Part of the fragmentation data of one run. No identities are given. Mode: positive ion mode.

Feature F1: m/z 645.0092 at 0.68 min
<peaks>
337.063 : 19
416.825 : 15
434.836 : 15
448.153 : 12
485.929 : 18
577.522 : 18
585.470 : 17
590.774 : 10
603.026 : 18
643.100 : 10
645.010 : 100
</peaks>

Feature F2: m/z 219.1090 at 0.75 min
<peaks>
131.010 : 43
146.962 : 34
168.015 : 27
177.006 : 24
194.946 : 39
195.941 : 29
206.939 : 34
217.105 : 100
219.106 : 89
</peaks>

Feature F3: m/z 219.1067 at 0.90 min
<peaks>
167.024 : 10
177.020 : 10
177.111 : 12
185.077 : 8
191.062 : 10
195.016 : 9
202.064 : 10
204.945 : 8
217.107 : 100
219.110 : 6
</peaks>

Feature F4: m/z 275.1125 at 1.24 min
<peaks>
112.029 : 10
182.048 : 8
184.988 : 6
197.054 : 6
200.948 : 9
222.943 : 6
240.892 : 8
253.006 : 10
257.970 : 6
259.114 : 12
275.110 : 100
</peaks>

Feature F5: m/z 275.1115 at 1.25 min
<peaks>
140.917 : 4
199.134 : 4
203.934 : 7
234.002 : 5
250.944 : 5
257.966 : 4
259.119 : 14
275.110 : 100
</peaks>

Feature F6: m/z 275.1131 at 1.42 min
<peaks>
100.992 : 3
114.937 : 3
154.939 : 3
169.933 : 4
170.961 : 3
173.080 : 4
185.034 : 4
225.005 : 4
229.994 : 4
232.085 : 4
243.801 : 3
249.013 : 4
252.969 : 4
256.009 : 3
259.113 : 3
275.111 : 100
</peaks>

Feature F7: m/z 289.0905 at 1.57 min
<peaks>
175.148 : 6
178.891 : 12
192.981 : 6
203.940 : 7
209.983 : 5
219.070 : 5
231.086 : 13
232.936 : 6
236.890 : 8
263.238 : 6
273.095 : 7
284.930 : 7
289.088 : 100
</peaks>

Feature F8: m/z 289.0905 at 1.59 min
<peaks>
115.957 : 7
167.027 : 6
197.036 : 6
203.059 : 5
210.037 : 6
217.043 : 9
231.057 : 8
231.080 : 11
289.089 : 100
</peaks>

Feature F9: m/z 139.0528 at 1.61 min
<peaks>
82.018 : 16
95.073 : 15
100.029 : 17
113.963 : 12
116.971 : 12
118.028 : 17
122.040 : 12
126.041 : 34
126.967 : 8
132.959 : 12
135.051 : 52
137.048 : 12
139.052 : 100
</peaks>

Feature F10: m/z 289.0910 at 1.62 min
<peaks>
159.035 : 5
207.058 : 4
218.906 : 4
222.942 : 5
225.060 : 6
254.947 : 4
265.099 : 5
289.089 : 100
</peaks>

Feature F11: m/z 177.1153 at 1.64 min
<peaks>
88.014 : 16
90.056 : 30
91.054 : 22
117.038 : 25
119.051 : 46
130.998 : 70
149.011 : 100
150.015 : 49
154.940 : 16
158.961 : 20
159.959 : 22
166.965 : 14
167.024 : 41
177.116 : 56
</peaks>

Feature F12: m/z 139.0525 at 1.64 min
<peaks>
96.080 : 9
98.957 : 9
102.947 : 9
113.033 : 11
115.966 : 9
119.004 : 9
126.044 : 23
127.962 : 9
135.047 : 11
139.052 : 100
</peaks>

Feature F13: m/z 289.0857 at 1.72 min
<peaks>
79.054 : 50
98.974 : 39
109.099 : 39
131.000 : 30
161.121 : 42
183.174 : 41
186.947 : 24
189.947 : 30
203.862 : 29
221.071 : 53
231.079 : 100
239.015 : 26
243.053 : 27
245.044 : 38
260.023 : 53
272.896 : 41
286.881 : 24
</peaks>

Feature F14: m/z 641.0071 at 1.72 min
<peaks>
228.984 : 26
281.044 : 28
309.898 : 28
317.845 : 45
328.924 : 39
401.087 : 29
413.083 : 29
432.003 : 28
455.992 : 33
465.378 : 38
521.115 : 26
522.423 : 39
526.392 : 28
539.880 : 35
540.000 : 29
551.116 : 30
598.783 : 29
602.022 : 58
603.007 : 26
640.998 : 100
</peaks>

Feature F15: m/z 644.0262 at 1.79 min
<peaks>
173.044 : 5
178.933 : 8
232.988 : 5
244.125 : 6
252.930 : 6
263.951 : 8
299.818 : 6
334.897 : 8
352.882 : 6
374.972 : 6
421.764 : 7
423.387 : 6
466.995 : 4
506.277 : 8
517.844 : 6
517.937 : 13
552.948 : 5
562.005 : 8
602.016 : 17
603.050 : 4
622.033 : 4
641.019 : 14
641.497 : 6
644.017 : 100
</peaks>

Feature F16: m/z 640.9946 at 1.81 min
<peaks>
167.943 : 63
186.891 : 41
186.964 : 46
304.927 : 46
313.000 : 83
313.938 : 52
321.005 : 48
357.052 : 48
388.903 : 46
411.901 : 37
425.072 : 37
427.724 : 43
475.991 : 43
482.246 : 54
487.944 : 57
506.783 : 39
562.561 : 70
580.078 : 48
597.111 : 39
601.970 : 41
602.052 : 50
641.002 : 100
</peaks>

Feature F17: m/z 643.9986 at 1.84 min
<peaks>
210.999 : 49
212.913 : 53
229.937 : 71
247.939 : 58
280.988 : 64
289.047 : 38
289.947 : 40
290.889 : 60
311.948 : 51
344.115 : 40
354.944 : 40
358.825 : 42
370.881 : 49
405.384 : 100
418.867 : 67
442.113 : 36
452.932 : 62
461.059 : 78
464.827 : 40
475.582 : 60
478.747 : 38
520.688 : 38
549.057 : 51
555.165 : 38
564.932 : 56
575.913 : 38
602.014 : 73
602.050 : 84
603.025 : 42
616.799 : 38
625.858 : 49
635.029 : 56
</peaks>

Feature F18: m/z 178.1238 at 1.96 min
<peaks>
84.959 : 5
91.051 : 6
114.972 : 6
116.971 : 5
119.049 : 47
120.050 : 6
130.961 : 4
131.001 : 5
136.122 : 7
138.942 : 5
149.012 : 13
152.951 : 8
159.001 : 7
167.022 : 11
178.124 : 100
</peaks>

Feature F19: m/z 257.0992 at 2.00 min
<peaks>
74.937 : 7
110.006 : 7
125.987 : 5
130.996 : 7
140.065 : 10
160.974 : 4
185.028 : 6
197.071 : 4
202.998 : 6
222.945 : 5
223.157 : 5
233.958 : 5
240.144 : 5
253.073 : 4
255.234 : 6
257.100 : 100
</peaks>

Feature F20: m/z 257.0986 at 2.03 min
<peaks>
126.967 : 4
149.014 : 5
152.007 : 4
196.100 : 4
197.094 : 5
238.938 : 4
239.150 : 7
247.081 : 4
250.944 : 3
257.102 : 100
</peaks>

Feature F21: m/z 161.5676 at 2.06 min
<peaks>
87.048 : 15
97.100 : 18
107.052 : 10
113.040 : 21
113.963 : 11
119.001 : 14
124.994 : 18
126.044 : 100
130.043 : 19
133.009 : 14
135.047 : 16
137.018 : 12
139.051 : 94
145.020 : 20
146.022 : 7
148.057 : 35
157.965 : 11
</peaks>

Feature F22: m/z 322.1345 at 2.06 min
<peaks>
190.967 : 4
262.068 : 4
277.096 : 8
295.111 : 4
299.082 : 4
303.149 : 8
320.138 : 100
322.135 : 22
</peaks>

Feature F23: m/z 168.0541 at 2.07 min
<peaks>
84.959 : 8
87.042 : 5
98.949 : 5
102.970 : 6
107.013 : 10
113.035 : 7
125.986 : 7
126.045 : 8
138.029 : 8
145.052 : 6
148.058 : 12
150.055 : 5
155.040 : 8
162.011 : 4
163.034 : 5
168.054 : 100
</peaks>

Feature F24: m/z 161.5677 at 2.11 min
<peaks>
104.985 : 8
117.040 : 9
119.000 : 7
125.034 : 6
126.041 : 54
132.047 : 11
135.050 : 10
135.122 : 9
137.011 : 6
137.040 : 10
137.985 : 8
139.052 : 100
139.986 : 7
145.013 : 5
148.057 : 54
151.979 : 7
160.024 : 7
</peaks>

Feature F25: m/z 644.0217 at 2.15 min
<peaks>
171.138 : 54
247.927 : 46
274.045 : 96
289.167 : 52
352.030 : 74
360.063 : 52
379.109 : 46
417.125 : 41
419.066 : 43
454.002 : 46
461.060 : 50
481.750 : 56
495.026 : 43
505.141 : 46
520.037 : 43
548.002 : 76
579.149 : 41
582.008 : 50
602.012 : 52
617.981 : 37
628.636 : 48
631.003 : 50
641.028 : 100
</peaks>

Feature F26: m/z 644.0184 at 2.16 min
<peaks>
224.065 : 46
230.005 : 63
232.940 : 68
233.076 : 46
277.077 : 66
278.087 : 100
318.934 : 61
319.355 : 66
320.257 : 41
322.086 : 44
337.131 : 49
353.952 : 56
383.935 : 76
384.975 : 44
431.742 : 44
432.980 : 68
452.108 : 68
466.275 : 46
472.972 : 54
500.360 : 51
507.955 : 51
513.968 : 59
525.589 : 83
529.766 : 51
538.391 : 83
547.876 : 93
551.058 : 59
568.179 : 51
572.423 : 59
572.644 : 51
597.178 : 41
601.895 : 56
602.018 : 63
602.999 : 49
640.981 : 68
641.501 : 85
</peaks>

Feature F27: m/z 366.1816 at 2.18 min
<peaks>
93.068 : 11
127.152 : 10
171.137 : 20
207.050 : 9
209.095 : 12
211.008 : 12
211.054 : 10
233.070 : 14
251.085 : 14
273.023 : 13
275.730 : 8
276.924 : 15
277.095 : 9
281.897 : 15
303.021 : 10
321.123 : 16
334.821 : 8
338.418 : 14
339.214 : 19
344.158 : 20
347.168 : 100
364.203 : 10
366.184 : 39
</peaks>

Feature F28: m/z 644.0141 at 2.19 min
<peaks>
115.033 : 4
166.020 : 4
207.137 : 4
226.929 : 4
264.989 : 5
272.939 : 5
282.876 : 4
302.900 : 3
304.846 : 4
331.957 : 3
338.849 : 5
374.054 : 3
423.178 : 3
468.940 : 4
479.086 : 4
493.142 : 3
494.798 : 3
519.338 : 3
520.896 : 3
521.103 : 3
522.792 : 5
522.961 : 3
537.065 : 4
545.112 : 3
551.156 : 3
565.557 : 5
587.332 : 4
587.365 : 5
599.504 : 4
609.138 : 4
619.811 : 3
636.982 : 4
637.974 : 3
641.008 : 11
641.229 : 6
644.011 : 100
</peaks>

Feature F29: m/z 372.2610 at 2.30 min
<peaks>
87.044 : 6
89.058 : 8
129.059 : 6
133.087 : 16
170.038 : 7
177.113 : 6
193.067 : 7
194.873 : 5
195.053 : 6
208.985 : 6
224.980 : 8
229.103 : 5
230.192 : 9
239.141 : 8
277.095 : 6
284.179 : 5
289.193 : 8
294.850 : 6
302.946 : 5
313.890 : 6
314.881 : 8
315.018 : 5
327.200 : 100
328.205 : 22
328.257 : 9
328.361 : 5
329.198 : 6
330.210 : 6
331.992 : 4
338.002 : 8
338.686 : 5
351.149 : 6
352.164 : 6
352.927 : 4
353.174 : 5
</peaks>

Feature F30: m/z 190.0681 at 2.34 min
<peaks>
115.007 : 3
126.045 : 4
139.055 : 5
145.019 : 5
146.042 : 3
148.058 : 3
148.961 : 5
152.060 : 5
153.953 : 3
158.977 : 3
161.065 : 32
166.986 : 3
168.975 : 3
173.069 : 3
177.064 : 4
178.997 : 3
181.044 : 3
190.068 : 100
</peaks>

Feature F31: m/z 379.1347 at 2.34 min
<peaks>
277.093 : 4
295.108 : 4
319.137 : 14
377.141 : 100
379.131 : 65
</peaks>

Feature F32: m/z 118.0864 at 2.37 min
<peaks>
94.049 : 9
118.086 : 100
</peaks>

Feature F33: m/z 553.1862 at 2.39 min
<peaks>
133.970 : 5
134.094 : 8
206.994 : 6
237.094 : 6
239.089 : 5
262.196 : 7
283.103 : 5
287.150 : 6
288.015 : 6
300.003 : 5
300.854 : 7
309.128 : 5
310.867 : 5
313.025 : 5
320.919 : 5
331.091 : 6
357.230 : 5
358.143 : 5
382.982 : 6
406.995 : 6
413.722 : 7
414.680 : 5
453.216 : 5
459.217 : 5
487.398 : 6
494.077 : 7
494.223 : 7
496.028 : 14
512.765 : 5
513.245 : 5
527.027 : 5
531.301 : 11
533.100 : 7
534.217 : 5
535.278 : 6
553.192 : 100
</peaks>

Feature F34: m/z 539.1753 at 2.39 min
<peaks>
142.938 : 2
199.043 : 3
215.056 : 3
228.843 : 2
241.091 : 2
246.050 : 2
303.139 : 2
309.123 : 2
309.859 : 3
323.071 : 2
347.203 : 2
365.957 : 3
366.232 : 3
380.989 : 2
387.687 : 2
394.831 : 2
400.261 : 3
403.902 : 2
410.180 : 2
415.166 : 2
419.221 : 11
420.238 : 2
426.973 : 3
429.967 : 2
438.239 : 2
439.236 : 3
450.104 : 2
458.846 : 3
459.227 : 2
461.988 : 4
474.293 : 4
490.772 : 4
493.905 : 2
537.118 : 4
537.155 : 4
539.173 : 100
</peaks>

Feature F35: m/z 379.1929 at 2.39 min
<peaks>
79.052 : 9
133.971 : 9
149.005 : 6
177.015 : 6
190.887 : 9
195.011 : 5
212.910 : 6
215.026 : 5
225.927 : 9
234.954 : 7
323.081 : 9
324.719 : 14
331.145 : 7
333.150 : 6
335.099 : 9
339.038 : 6
339.227 : 9
347.183 : 15
361.334 : 9
377.016 : 7
377.142 : 67
377.185 : 5
379.193 : 100
</peaks>

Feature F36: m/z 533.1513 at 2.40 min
<peaks>
207.054 : 7
211.047 : 4
215.259 : 9
251.082 : 13
252.879 : 5
260.994 : 6
321.127 : 6
322.163 : 7
325.047 : 5
343.242 : 4
388.878 : 5
400.202 : 4
409.167 : 6
437.166 : 5
437.236 : 100
438.236 : 9
439.974 : 7
449.490 : 7
451.216 : 7
486.387 : 7
490.245 : 4
492.103 : 6
496.228 : 5
531.045 : 5
531.200 : 4
</peaks>

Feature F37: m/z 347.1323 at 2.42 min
<peaks>
163.148 : 22
178.109 : 22
191.052 : 15
217.118 : 25
231.053 : 14
286.018 : 15
286.068 : 14
303.111 : 17
327.092 : 26
345.152 : 30
347.131 : 100
</peaks>

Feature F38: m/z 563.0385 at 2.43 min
<peaks>
271.026 : 4
293.014 : 100
294.018 : 15
295.010 : 11
311.026 : 9
</peaks>

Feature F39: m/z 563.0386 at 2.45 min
<peaks>
140.068 : 8
156.000 : 6
193.062 : 5
207.061 : 4
213.062 : 6
217.156 : 4
222.021 : 5
241.067 : 5
252.009 : 5
259.957 : 5
270.925 : 5
270.987 : 8
271.031 : 20
293.013 : 100
293.067 : 5
294.010 : 5
295.012 : 11
308.973 : 7
311.023 : 7
321.006 : 5
334.048 : 8
344.994 : 6
352.790 : 4
374.123 : 8
381.070 : 7
382.209 : 8
401.023 : 5
423.020 : 5
434.020 : 4
454.509 : 8
464.985 : 5
470.075 : 7
478.007 : 7
500.965 : 7
525.010 : 4
561.172 : 9
</peaks>

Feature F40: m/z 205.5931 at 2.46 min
<peaks>
96.019 : 4
139.052 : 21
145.018 : 16
148.056 : 12
152.060 : 8
161.066 : 75
163.028 : 32
181.039 : 16
183.079 : 100
184.077 : 6
189.044 : 12
</peaks>

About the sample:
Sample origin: Homo sapiens
Acquired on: maXis
Study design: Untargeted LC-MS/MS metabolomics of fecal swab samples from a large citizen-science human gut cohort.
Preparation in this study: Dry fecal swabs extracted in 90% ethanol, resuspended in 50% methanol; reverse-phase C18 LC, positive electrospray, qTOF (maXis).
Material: feces
Extract: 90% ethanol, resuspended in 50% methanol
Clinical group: unhealthy (not otherwise specified)
Title: AmericanGut3K dataset
